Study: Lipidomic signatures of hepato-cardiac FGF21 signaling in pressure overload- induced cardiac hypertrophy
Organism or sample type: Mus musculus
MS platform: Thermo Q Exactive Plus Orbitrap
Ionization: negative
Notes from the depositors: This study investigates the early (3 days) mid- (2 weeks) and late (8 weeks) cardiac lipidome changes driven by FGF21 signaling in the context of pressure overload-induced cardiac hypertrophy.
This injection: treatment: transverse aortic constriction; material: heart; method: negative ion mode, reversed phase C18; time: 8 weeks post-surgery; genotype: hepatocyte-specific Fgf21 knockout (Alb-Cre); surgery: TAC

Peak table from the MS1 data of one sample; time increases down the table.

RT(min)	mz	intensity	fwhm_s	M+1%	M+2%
7.37	209.8490	2.0e5	24	-	-
7.37	840.5170	1.5e5	9	51	-
7.37	186.1125	1.5e5	68	-	-
7.37	211.8492	1.4e5	21	-	-
7.37	204.8781	1.3e5	18	-	-
7.37	298.1565	1.0e5	54	-	-
7.37	203.8773	7.9e4	22	-	-
7.37	911.4299	6.2e4	8	-	-
7.37	621.0380	6.0e4	11	-	-
7.38	746.6148	3.1e5	14	-	-
7.38	725.6423	2.5e5	27	-	-
7.38	920.4604	2.3e5	10	-	-
7.38	330.8576	2.3e5	26	-	-
7.38	312.1724	2.0e5	52	-	-
7.38	201.8790	1.0e5	38	-	-
7.38	206.8783	7.6e4	28	-	-
7.38	661.0318	6.0e4	7	-	-
7.40	513.0190	6.7e4	27	-	-
7.40	421.0120	6.3e4	22	-	-
7.40	251.1400	6.1e4	67	-	-
7.40	734.5144	6.1e4	11	-	-
7.41	205.8770	1.3e5	25	-	-
7.41	293.1796	6.7e4	22	-	-
7.41	938.4495	6.6e4	10	-	-
7.41	289.0117	6.4e4	27	-	-
7.41	281.0055	6.0e4	21	-	-
7.42	242.8233	3.7e5	27	-	-
7.42	245.8243	3.4e5	26	-	-
7.42	248.8257	3.1e5	25	-	-
7.42	836.5467	2.6e5	13	52	15
7.42	192.9885	8.5e4	34	-	-
7.42	257.0051	6.2e4	26	-	-
7.42	241.8251	6.2e4	24	-	-
7.42	603.0477	6.1e4	17	-	-
7.44	258.9008	2.7e5	18	-	-
7.44	335.8567	2.1e5	24	-	-
7.44	198.8635	1.8e5	20	-	-
7.44	202.8564	1.1e5	17	-	-
7.44	234.9995	7.4e4	18	-	-
7.44	298.8672	6.2e4	21	-	-
7.46	247.8238	9.9e4	23	-	-
7.46	302.8653	6.8e4	21	-	-
7.46	235.1449	6.3e4	31	-	-
7.48	762.5663	7.8e4	23	-	-
7.48	368.9997	6.8e4	24	-	-
7.48	162.9977	6.6e4	79	-	-
7.48	327.1806	6.2e4	26	-	-
7.48	230.9877	5.8e4	13	-	-
7.49	172.0968	3.9e5	24	-	-
7.49	201.8581	3.7e5	26	-	-
7.49	334.8556	3.0e5	25	-	-
7.49	333.8566	3.0e5	26	-	-
7.49	826.5617	1.8e5	25	-	-
7.49	401.0060	7.9e4	73	-	-
7.49	219.0044	6.5e4	23	-	-
7.49	209.0035	6.2e4	16	-	-
7.49	814.5527	6.1e4	13	-	-
7.49	673.0514	6.0e4	13	-	-
7.49	767.5332	5.7e4	10	-	-
7.50	1207.7697	1.9e5	8	71	-
7.50	217.8777	1.3e5	11	-	-
7.50	240.9112	7.4e4	13	-	-
7.50	162.8872	7.0e4	33	-	-
7.50	215.8453	6.4e4	13	-	-
7.52	897.4602	7.0e4	6	64	-
7.52	789.5279	5.8e4	18	-	-
7.53	259.9010	7.7e4	24	-	-
7.53	226.9943	7.0e4	28	-	-
7.53	247.8923	6.0e4	7	-	-
7.54	766.5305	3.0e5	14	-	-
7.54	198.9035	2.1e5	11	-	-
7.54	332.8560	1.5e5	28	-	-
7.54	216.8532	1.5e5	15	-	-
7.54	212.9102	1.2e5	16	-	-
7.54	304.8660	9.2e4	25	-	-
7.54	359.8461	8.5e4	12	-	-
7.54	752.5251	8.3e4	9	-	-
7.54	353.0246	7.4e4	26	-	-
7.54	305.0231	6.5e4	29	-	-
7.54	265.0106	6.1e4	15	-	-
7.54	321.0180	6.1e4	14	-	-
7.54	236.9953	6.1e4	23	-	-
7.54	228.9052	5.8e4	12	-	-
7.54	183.8551	5.7e4	13	-	-
7.54	184.8630	5.7e4	13	-	-
7.56	200.8504	9.3e4	18	-	-
7.56	171.8842	7.3e4	11	-	-
7.56	182.9184	6.9e4	12	-	-
7.56	238.9320	5.9e4	18	-	-
7.57	183.9162	1.4e5	12	-	-
7.57	166.0861	8.4e4	67	-	-
7.57	159.0551	5.8e4	29	-	-
7.58	338.8580	1.7e5	27	-	-
7.58	243.9058	1.5e5	16	-	-
7.58	913.4545	7.1e4	12	53	-
7.60	156.0654	7.6e4	32	-	-
7.61	227.9066	1.0e5	12	-	-
7.61	385.0116	6.9e4	8	-	-
7.61	389.0061	6.6e4	25	-	-
7.62	218.1292	6.6e4	70	-	-
